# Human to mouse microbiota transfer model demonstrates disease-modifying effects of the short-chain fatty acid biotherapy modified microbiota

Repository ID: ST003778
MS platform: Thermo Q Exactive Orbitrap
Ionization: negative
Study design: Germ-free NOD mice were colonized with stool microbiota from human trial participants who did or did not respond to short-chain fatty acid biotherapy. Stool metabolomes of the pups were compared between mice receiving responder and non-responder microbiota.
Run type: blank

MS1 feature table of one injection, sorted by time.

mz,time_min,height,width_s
197.1182,4.67,6.1e4,33
121.0764,4.67,4.8e4,4
213.0770,4.67,4.2e4,8
224.0928,4.67,3.8e4,29
288.1563,4.69,1.7e5,17
186.1138,4.71,9.5e4,18
333.8826,4.72,3.8e4,6
305.0856,4.75,3.8e4,12
172.0980,4.75,3.6e4,10
214.8326,4.85,6.9e4,61
216.8303,4.85,3.7e4,86
556.7960,4.85,3.6e4,9
121.0518,4.93,4.2e4,7
148.0518,4.93,4.1e4,8
223.7981,4.96,4.7e4,60
214.1448,4.97,1.5e5,5
154.0873,4.97,1.2e5,7
531.2537,4.97,4.6e4,9
142.5844,4.97,4.5e4,5
241.1830,4.97,4.0e4,13
189.1132,4.99,4.0e4,10
393.2006,5.00,1.2e5,10
170.0822,5.00,7.2e4,42
535.2888,5.00,6.9e4,9
134.8652,5.02,1.7e5,73
344.8536,5.02,5.2e4,73
361.8665,5.04,6.9e4,24
415.1819,5.04,4.0e4,10
140.9658,5.05,8.4e4,75
250.9204,5.05,7.9e4,55
695.5059,5.05,3.9e4,32
447.8324,5.07,5.1e4,10
478.8315,5.07,4.4e4,21
417.8557,5.08,1.3e5,65
341.8686,5.08,6.6e4,20
418.8652,5.08,6.6e4,37
439.8480,5.08,4.6e4,47
434.8418,5.10,1.8e5,71
288.8850,5.10,1.2e5,51
303.9026,5.10,6.9e4,63
409.8658,5.10,5.3e4,19
622.7529,5.10,3.9e4,61
345.3785,5.10,3.7e4,46
238.9129,5.12,1.2e5,52
180.9580,5.12,9.1e4,79
212.8347,5.12,6.0e4,57
386.8658,5.12,4.5e4,12
283.9067,5.12,3.8e4,42
201.0769,5.12,3.6e4,54
308.8830,5.13,5.8e4,39
356.8842,5.13,5.6e4,62
235.9044,5.13,4.8e4,24
170.1015,5.13,4.7e4,100
292.9116,5.13,4.4e4,19
311.8916,5.15,1.7e5,63
149.0606,5.15,6.0e4,16
255.9007,5.15,5.6e4,49
100.9923,5.15,3.7e4,31
138.0671,5.16,5.5e4,6
186.0775,5.16,4.4e4,11
511.8102,5.16,4.4e4,10
147.0666,5.16,4.2e4,28
353.8761,5.16,3.6e4,9
516.7893,5.18,4.5e4,54
246.9297,5.20,1.1e5,71
185.0454,5.20,3.6e4,69
299.8822,5.21,4.5e4,70
178.8151,5.24,3.5e4,84
253.1194,5.28,3.7e4,141
584.7930,5.32,3.7e4,32
239.9294,5.34,4.7e4,59
134.9611,5.34,4.7e4,50
127.8972,5.36,1.3e5,115
164.0352,5.36,1.0e5,104
436.8435,5.36,3.9e4,65
132.8677,5.37,1.8e5,72
172.9578,5.37,1.5e5,83
306.8972,5.37,9.1e4,70
410.8245,5.37,6.5e4,16
352.8935,5.37,5.7e4,61
258.9090,5.39,1.1e5,54
352.8631,5.39,1.0e5,118
368.8694,5.39,6.9e4,46
170.9968,5.39,5.3e4,96
467.8304,5.39,4.9e4,12
292.3970,5.39,3.9e4,7
136.8627,5.40,7.3e4,66
414.8477,5.40,4.6e4,44
336.8900,5.42,7.2e4,95
425.8428,5.42,6.7e4,48
478.8319,5.42,4.3e4,36
405.8462,5.44,6.8e4,56
458.8286,5.44,6.8e4,66
134.9731,5.44,4.2e4,72
553.7982,5.44,3.7e4,41
372.8587,5.45,7.4e4,51
361.8653,5.45,6.7e4,17
470.8372,5.45,5.9e4,22
100.9927,5.45,4.2e4,10
247.9119,5.45,4.0e4,11
540.8140,5.47,6.3e4,157
606.7801,5.48,1.0e5,83
523.8199,5.48,5.4e4,48
492.8304,5.48,3.6e4,64
924.6725,5.50,5.3e4,100
556.8016,5.52,5.1e4,31
712.7438,5.56,4.3e4,82
614.3916,5.58,7.3e4,62
442.8528,5.58,4.7e4,23
139.0071,5.60,6.7e4,85
556.8035,5.60,5.4e4,29
166.9836,5.60,5.3e4,93
495.8359,5.61,4.1e4,45
107.0362,5.63,6.3e4,7
531.8092,5.64,3.7e4,58
167.9316,5.66,8.4e4,130
675.3886,5.66,6.1e4,52
503.8230,5.68,7.7e4,64
314.9000,5.68,7.0e4,6
397.8593,5.69,1.7e5,81
235.9535,5.69,3.6e4,82
107.0362,5.72,8.1e4,4
119.0349,5.74,6.0e4,98
618.8020,5.74,3.9e4,5
450.8431,5.76,1.0e5,71
333.8830,5.76,5.8e4,50
389.8756,5.77,8.1e4,106
100.9922,5.77,4.1e4,53
534.8173,5.80,3.6e4,41
609.7875,5.84,5.8e4,29
372.8783,5.84,3.7e4,81
442.8558,5.85,3.8e4,16
100.9737,5.87,4.1e4,16
576.8039,5.92,4.2e4,43
100.9975,5.93,3.6e4,25
453.8497,5.95,5.0e4,74
104.9869,5.97,9.0e4,64
640.7788,5.97,4.7e4,49
100.9936,5.97,3.8e4,8
564.7924,5.97,3.7e4,49
355.8726,6.03,1.5e5,112
116.9284,6.03,1.0e5,36
100.9783,6.03,3.6e4,21
462.8693,6.06,7.0e4,95
734.7330,6.06,6.7e4,97
620.7822,6.06,4.2e4,19
818.7107,6.08,3.9e4,45
386.8691,6.13,3.9e4,12
373.8842,6.15,7.5e4,100
406.8695,6.15,4.1e4,38
908.7044,6.16,5.6e4,84
146.9794,6.16,3.6e4,154
336.8977,6.18,4.9e4,5
646.7791,6.18,4.1e4,117
109.0406,6.19,1.4e5,5
107.0362,6.19,1.1e5,4
136.0516,6.19,6.3e4,5
654.7862,6.19,4.3e4,26
147.0668,6.19,3.7e4,9
148.0517,6.19,3.7e4,5
96.9696,6.21,1.6e5,12
685.7760,6.21,4.0e4,51
483.9466,6.23,4.8e4,121
242.1866,6.24,1.4e5,13
590.8131,6.24,6.4e4,125
1036.6486,6.24,3.9e4,72
149.0607,6.26,3.6e4,15
295.9066,6.27,6.1e4,105
628.7694,6.29,1.1e5,139
587.8006,6.29,3.6e4,19
320.9022,6.31,5.1e4,43
137.0243,6.31,5.0e4,10
414.8580,6.31,3.6e4,10
132.0566,6.32,1.4e5,9
120.0566,6.32,1.0e5,9
440.8865,6.32,1.0e5,144
238.9130,6.32,7.5e4,16
227.1675,6.32,6.9e4,12
180.0335,6.32,6.6e4,4
171.0666,6.32,5.7e4,18
840.6978,6.34,1.0e5,95
135.0451,6.34,5.7e4,12
632.7932,6.34,3.9e4,50
526.8337,6.34,3.8e4,48
378.8863,6.36,1.5e5,151
613.7985,6.36,4.5e4,35
1014.6678,6.37,6.3e4,66
170.9587,6.37,4.3e4,31
109.0405,6.39,1.8e5,4
107.0361,6.39,1.2e5,8
145.0513,6.39,1.1e5,4
150.0672,6.39,6.8e4,12
124.0515,6.39,6.6e4,5
353.8884,6.39,5.4e4,49
110.0358,6.39,5.2e4,8
186.0780,6.39,4.3e4,8
175.0621,6.39,4.0e4,7
96.9696,6.40,1.6e5,8
930.6886,6.40,1.3e5,90
665.7774,6.40,6.0e4,41
